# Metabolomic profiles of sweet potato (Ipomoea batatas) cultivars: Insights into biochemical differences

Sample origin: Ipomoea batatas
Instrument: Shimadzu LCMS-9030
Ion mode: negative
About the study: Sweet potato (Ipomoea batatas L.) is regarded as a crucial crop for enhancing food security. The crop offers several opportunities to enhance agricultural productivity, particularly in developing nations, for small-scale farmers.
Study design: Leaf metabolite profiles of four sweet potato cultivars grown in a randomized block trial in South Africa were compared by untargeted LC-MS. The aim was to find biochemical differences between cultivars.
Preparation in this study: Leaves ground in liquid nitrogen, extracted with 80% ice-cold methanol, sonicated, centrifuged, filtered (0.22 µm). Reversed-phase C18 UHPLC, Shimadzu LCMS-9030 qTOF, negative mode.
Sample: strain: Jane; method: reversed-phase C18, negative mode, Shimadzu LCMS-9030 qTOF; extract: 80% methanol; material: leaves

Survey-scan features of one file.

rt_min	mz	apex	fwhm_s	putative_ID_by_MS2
0.95	159.030	4.5e3	10
0.96	371.099	6.9e3	9
0.98	331.067	6.3e3	8
1.08	429.089	4.1e3	12
1.18	341.088	4.2e3	14
1.25	301.057	4.5e3	15
1.28	369.083	4.9e3	20
1.32	391.044	4.4e3	19
1.46	178.993	3.9e3	15
1.47	745.139	4.7e3	16
1.48	709.190	5.7e3	14
1.49	707.184	4.9e4	14	C32H35O18-
1.49	353.088	3.8e5	18	Chlorogenic Acid, C16H18O9 [M-H]-
1.49	730.169	9.2e3	16
1.50	451.057	9.5e3	18
1.51	729.166	2.4e4	15	C32H34NaO18-
1.51	708.187	1.8e4	14
1.52	354.091	8.2e4	17
1.56	375.070	2.7e4	21
1.58	353.221	4.0e3	5
1.66	373.033	6.2e3	8
1.69	341.088	1.5e4	12
1.82	137.024	4.3e3	8
1.99	360.081	6.8e3	16
2.01	359.077	2.9e4	16
2.01	533.131	6.2e3	24	C25H25O13-
2.02	427.065	5.9e3	16
2.07	405.060	3.7e3	11
2.11	405.083	5.4e3	17
2.20	339.072	5.2e3	14
2.22	375.070	3.8e3	18
2.25	353.088	4.1e4	16	C16H17O9-
2.28	207.051	4.6e3	19
2.32	369.083	2.0e4	19	C16H17O10-
2.33	437.071	3.9e3	18
2.36	370.087	3.9e3	18
2.71	439.089	4.0e3	18
2.84	341.088	1.6e4	8
2.87	484.104	6.1e3	16
2.90	359.077	3.7e3	5
2.90	179.035	1.3e5	13
2.91	411.989	5.0e3	5
2.91	135.045	1.9e4	14
2.91	353.221	3.7e3	8
2.92	421.076	1.4e4	15
2.93	367.065	3.9e3	11
2.94	707.349	5.9e3	4
2.95	708.346	4.4e3	2
2.95	586.043	5.1e3	11
2.97	695.184	4.4e3	13
2.98	708.371	6.3e3	2
2.99	533.131	3.8e3	9
3.00	707.369	7.3e3	8
3.00	353.010	3.6e3	5
3.01	708.352	4.7e3	4
3.05	354.208	3.7e3	24
3.07	435.070	4.3e3	24
3.11	745.138	4.7e3	21
3.13	708.361	8.1e3	8
3.14	191.056	5.4e4	22	C7H11O6-
3.15	709.088	4.2e3	1
3.15	451.060	1.5e4	20
3.15	761.101	5.3e3	20
3.16	353.166	7.8e3	17
3.16	353.012	6.2e3	5
3.16	192.059	5.0e3	22
3.16	353.190	4.3e3	18
3.17	191.016	9.0e3	16
3.17	707.388	5.7e3	8
3.17	731.171	7.4e3	22
3.18	173.045	4.7e3	16
3.18	707.184	4.9e5	19	C32H35O18-
3.18	727.173	8.3e3	14
3.19	353.088	4.6e5	25
3.19	729.166	6.6e4	22	C32H34NaO18-
3.20	708.938	4.2e3	2
3.21	705.168	5.3e3	15	C32H33O18-
3.21	760.096	8.6e3	20
3.21	658.157	8.3e3	12
3.22	708.956	4.5e3	2
3.26	708.336	7.1e3	3
3.27	707.377	4.8e3	3
3.30	375.070	9.8e3	13
3.31	707.354	5.7e3	14
3.32	353.220	3.9e3	4
3.35	439.089	7.1e4	10
3.36	440.092	1.6e4	10
3.39	399.098	7.5e3	6
3.40	427.089	4.2e3	6	C18H19O12-
3.41	459.151	3.9e3	5
3.42	385.114	4.5e3	5
3.43	341.088	9.7e3	5
3.44	395.099	1.4e4	11
3.46	465.017	5.8e3	5
3.46	377.055	1.7e4	4
3.47	369.083	1.1e4	4
3.48	543.046	7.6e3	4
3.51	595.168	1.5e4	4
3.51	646.179	8.2e3	7
3.51	305.070	2.4e4	5
3.52	375.070	1.2e4	6
3.53	729.166	2.0e4	4
3.53	353.088	3.8e5	6
3.53	191.056	2.7e4	5
3.53	191.014	8.7e3	5
3.53	451.062	3.9e3	5
3.54	707.184	1.1e5	4	C32H35O18-
3.56	711.158	3.0e4	4
3.56	335.077	3.8e3	7
3.57	313.072	8.0e3	4	C17H13O6-
3.57	382.115	3.9e3	4
3.57	885.211	4.2e3	6
3.58	713.170	7.5e3	5
3.58	406.166	1.0e4	5	C16H28N3O7S-
3.58	650.153	4.8e3	4
3.59	887.226	4.8e3	9
3.59	439.089	2.8e4	5
3.59	527.051	5.7e3	5
3.60	447.151	6.1e3	4
3.60	337.093	8.0e3	4
3.60	891.199	4.4e3	7
3.60	274.072	3.8e3	6
3.60	292.083	3.3e4	7	C14H14NO6-
3.60	521.131	4.8e3	5
3.60	826.221	3.8e3	4
3.61	434.105	1.1e4	7
3.61	263.096	4.3e3	4
3.61	621.166	3.8e3	4
3.61	533.130	6.6e4	8	C25H25O13-
3.62	870.220	1.7e4	9
3.62	438.141	1.6e4	4
3.63	273.007	5.4e3	4
3.63	717.144	4.8e3	7	C34H30NaO16-
3.63	399.130	4.0e3	4
3.63	551.178	3.8e3	8
3.64	379.161	1.2e4	4
3.64	869.216	3.9e4	9	C41H41O21-
3.64	695.163	8.3e4	10	C34H31O16-
3.64	351.130	5.4e3	4
3.65	455.154	5.1e3	4
3.65	433.098	4.0e3	5
3.65	691.148	3.8e3	7
3.65	692.161	3.8e3	6
3.66	387.166	1.3e5	4
3.66	867.201	9.6e3	13
3.67	543.046	5.3e3	4	C21H19O15S-
3.67	677.175	4.1e3	3
3.68	303.091	4.9e3	4
3.68	371.099	1.2e4	4
3.68	471.151	4.1e3	7
3.69	531.115	9.4e4	6	C25H23O13-
3.69	369.083	4.8e3	5
3.69	367.104	3.2e4	5	C17H19O9-
3.69	553.097	4.4e3	5
3.69	365.052	4.1e3	4
3.70	347.135	4.5e3	4
3.70	203.092	4.3e3	4
3.71	161.082	7.4e3	4
3.71	385.114	7.2e3	4
3.71	820.189	6.4e4	4
3.71	409.591	5.5e3	4
3.72	595.077	2.1e4	4
3.72	395.099	5.7e3	4
3.72	337.093	8.3e3	4
3.72	469.082	5.3e3	4
3.72	619.131	4.7e3	6
3.73	431.193	5.5e3	4
3.73	842.171	4.2e3	4
3.73	359.077	9.2e3	4
3.73	429.141	5.9e3	3
3.74	677.177	4.4e3	5
3.74	773.185	3.9e3	4
3.74	433.113	6.1e3	3
3.74	515.623	2.8e4	3
3.74	514.113	8.3e3	4
3.74	547.147	7.5e3	6	C26H27O13-
3.74	781.165	6.3e3	4
3.74	485.131	4.1e3	3
3.75	395.192	9.3e3	3
3.75	449.110	6.6e3	2
3.75	515.280	3.7e3	1
3.75	498.120	8.3e3	2
3.75	563.235	5.3e3	2
3.76	517.232	5.3e3	5
3.76	763.211	4.1e3	2
3.77	537.102	5.6e3	2
3.77	515.028	4.4e3	1
3.77	693.147	1.6e4	4
3.77	515.711	6.8e3	7
3.78	515.812	6.0e3	7
3.78	515.732	5.6e3	6
3.78	353.004	4.5e3	3
3.78	516.396	3.9e3	8
3.78	518.129	1.4e4	10
3.78	516.262	5.9e3	9
3.78	515.885	5.0e3	8
3.79	515.413	6.7e3	8
3.79	516.287	5.9e3	6
3.79	516.017	4.9e3	9
3.79	515.995	4.4e3	7
3.79	516.343	3.7e3	8
3.79	515.323	6.8e3	8
3.80	515.569	5.1e3	8
3.80	516.717	3.7e3	10
3.80	516.314	3.7e3	9
3.80	515.121	6.8e5	17	C25H23O12-
3.80	515.762	6.3e3	7
3.80	515.966	5.5e3	8
3.80	515.356	5.2e3	5
3.80	515.783	5.2e3	9
3.80	516.046	5.0e3	7
3.80	516.587	4.9e3	9
3.81	515.534	3.9e3	7
3.81	516.556	3.7e3	9
3.81	516.664	4.5e3	9
3.81	515.835	4.0e3	10
3.82	516.691	4.4e3	10
3.82	516.078	3.8e3	7
3.83	628.053	4.7e3	7
3.83	516.773	3.7e3	9
3.83	516.637	5.1e3	9
3.84	353.011	7.1e3	4
3.84	897.121	4.8e4	4
3.84	353.088	4.1e4	8
3.84	627.049	1.5e4	7
3.84	557.061	8.0e3	5	C22H21O15S-
3.85	380.993	1.2e4	5
3.85	613.093	1.1e4	11
3.85	807.219	1.0e4	4
3.85	191.056	7.3e3	7
3.85	493.100	3.8e3	4
3.86	822.230	3.7e3	4
3.86	515.486	4.0e3	9
3.87	515.002	6.2e3	2
3.87	535.110	4.7e3	6
3.87	609.147	4.5e3	5
3.87	983.122	5.3e3	4
3.89	353.008	8.6e3	5
3.89	601.121	2.0e5	6
3.89	557.131	5.5e4	5	C27H25O13-
3.90	395.099	1.3e4	5
3.90	463.089	8.4e3	7	C21H19O12-
3.91	515.042	3.9e3	3
3.92	505.100	4.9e3	6
3.92	602.250	3.8e3	1
3.92	921.215	1.2e5	4
3.93	463.255	3.9e3	3
3.93	881.126	6.7e4	4
3.93	967.127	1.4e4	4
3.93	367.106	3.7e3	6
3.94	695.163	2.4e4	7	C34H31O16-
3.94	405.087	1.9e5	4	C16H21O10S-
3.94	285.040	5.7e3	4
3.95	304.980	8.8e3	4	C10H9O7S2-
3.95	921.384	4.2e3	3
3.95	364.998	7.3e4	4	C15H9O9S-
3.96	696.166	1.0e4	7
3.96	957.274	4.8e3	5
3.96	529.136	1.7e4	7
3.96	429.144	6.7e3	5
3.97	549.199	3.4e4	5	C27H33O12-
3.97	593.152	1.1e4	5	C27H29O15-
3.97	195.055	6.6e3	5
3.97	133.029	6.1e3	6
3.97	542.132	3.7e3	4
3.97	441.144	3.9e4	4	C17H29O11S-
3.97	387.109	7.9e3	4
3.97	499.126	7.3e3	10	C25H23O11-
3.97	530.139	5.4e3	7
3.97	725.210	4.5e3	4
3.98	193.051	2.5e5	8
3.98	447.094	2.2e4	5	Kaempferol-3-O-glucoside, C21H20O11 [M-H]-
3.98	671.120	1.5e4	6
3.98	559.141	5.1e3	11
3.98	514.994	3.7e3	3
3.98	161.024	5.7e3	6
3.99	263.096	4.8e3	4
3.99	353.015	4.5e3	2
3.99	513.105	3.9e3	10
3.99	516.253	4.4e3	2
3.99	509.167	1.0e4	5	C24H29O12-
3.99	265.075	4.8e3	4
3.99	490.108	4.3e3	4
4.00	335.035	7.4e3	5
4.00	533.094	6.6e3	5
4.01	489.105	1.5e4	5
4.01	503.178	1.1e4	7
4.01	591.136	6.0e3	4	C27H27O15-
4.01	677.152	1.3e5	5
4.01	709.178	7.5e3	14
4.02	707.163	6.8e3	11
4.03	403.177	8.1e3	4
4.03	483.151	5.8e3	5
4.04	511.219	1.1e4	6	C25H35O11-
4.05	521.261	7.1e3	12
4.05	287.150	1.3e4	4
4.05	545.178	6.7e3	4
4.06	371.135	6.5e3	5
4.06	577.194	5.1e3	5
4.06	515.282	4.3e3	10
4.06	537.102	9.1e3	65	C25H22NaO12-
4.06	623.236	7.1e3	4
4.06	473.146	8.6e3	5	C24H25O10-
4.06	549.255	6.9e3	5
4.06	543.173	4.4e3	5
4.07	499.183	7.8e3	4	C23H31O12-
4.07	495.151	3.9e3	5
4.07	516.263	3.7e3	2
4.08	503.251	2.3e4	5
4.08	567.119	1.1e4	6
4.09	533.168	6.2e3	5
4.09	545.261	4.4e3	5
4.09	783.219	1.7e4	4
4.10	445.188	3.8e3	5
4.10	545.131	1.2e4	5	C26H25O13-
4.10	417.213	5.0e3	7
4.11	823.268	1.2e4	3
4.11	267.091	4.9e4	5
4.11	591.265	5.2e3	6
4.11	579.209	2.6e4	6	C28H35O13-
4.11	766.212	3.8e3	5
4.12	824.272	5.8e3	3
4.12	501.141	3.6e3	6
4.12	413.146	1.3e4	5
4.13	765.209	9.5e3	5
4.13	603.176	8.2e4	5
4.13	593.132	8.0e3	5
4.13	249.062	7.7e3	4
4.13	497.206	5.7e3	4
4.13	593.277	3.9e3	7
4.14	515.256	4.5e3	9
4.14	535.183	3.8e3	6
4.14	459.224	1.0e4	6
4.14	409.154	3.8e3	4
4.14	413.219	4.6e3	4
4.15	373.187	1.6e4	5
4.15	479.250	7.9e3	8
4.16	497.167	1.5e4	4	C23H29O12-
4.16	681.278	7.4e3	11
4.16	453.177	6.8e3	5	C22H29O10-
4.16	419.193	7.1e3	6	C19H31O10-
4.17	461.240	1.1e4	16
4.17	945.597	5.7e3	3
4.17	498.171	3.6e3	5
4.19	723.504	1.2e5	4
4.19	677.498	8.9e3	5
4.19	603.210	4.4e3	6
4.19	724.651	3.8e3	3
4.20	713.475	4.5e4	5
4.21	509.167	1.6e4	5	C24H29O12-
4.21	705.205	5.9e3	5
4.21	311.117	1.0e4	5
4.22	465.177	7.2e3	5
4.22	442.245	6.9e3	4
4.22	515.251	4.5e3	3
4.22	666.285	3.7e3	6
4.22	505.266	2.7e4	6
4.22	463.255	8.0e3	13
4.23	663.267	2.1e4	6
4.23	751.283	4.9e3	5
4.24	619.277	8.2e3	6	C32H43O12-
4.24	577.268	1.1e4	11	C30H41O11-
4.24	467.214	5.3e3	4
4.25	621.256	2.1e4	5	C31H41O13-
4.26	622.260	7.6e3	6
4.26	515.253	4.1e3	4
4.27	487.162	2.5e4	4
4.27	647.277	4.1e3	11
4.27	530.176	1.1e4	5
4.28	573.162	1.0e5	4	C28H29O13-
4.28	529.172	3.8e4	5	C27H29O11-
4.28	619.241	1.9e4	6
4.29	469.175	6.1e3	5
4.29	533.240	4.1e3	6
4.30	575.251	9.5e3	7
4.30	455.168	4.4e3	5
4.31	453.171	3.7e4	5
4.31	589.194	5.1e3	5
4.32	445.245	5.6e3	7
4.32	949.673	4.1e4	5
4.32	349.050	1.0e4	4
4.33	939.644	2.4e4	6
4.33	621.220	7.9e3	6
4.33	493.211	3.8e3	3
4.33	444.261	9.8e3	4
4.34	609.199	5.4e3	5
4.34	439.152	3.7e3	5
4.34	535.219	5.2e4	5	C27H35O11-
4.35	375.203	7.7e3	5
4.35	536.223	1.5e4	5
4.36	673.289	7.3e3	5
4.38	434.219	4.5e4	5	C23H32NO7-
4.38	759.290	1.3e4	5
4.38	493.229	1.1e4	5	C22H37O12-
4.38	715.299	7.8e3	5
4.40	369.169	6.7e3	7
4.40	665.283	3.6e4	7	C33H45O14-
4.41	621.293	1.0e4	7	C32H45O12-
4.41	337.133	4.2e3	5
4.42	414.160	7.3e3	7
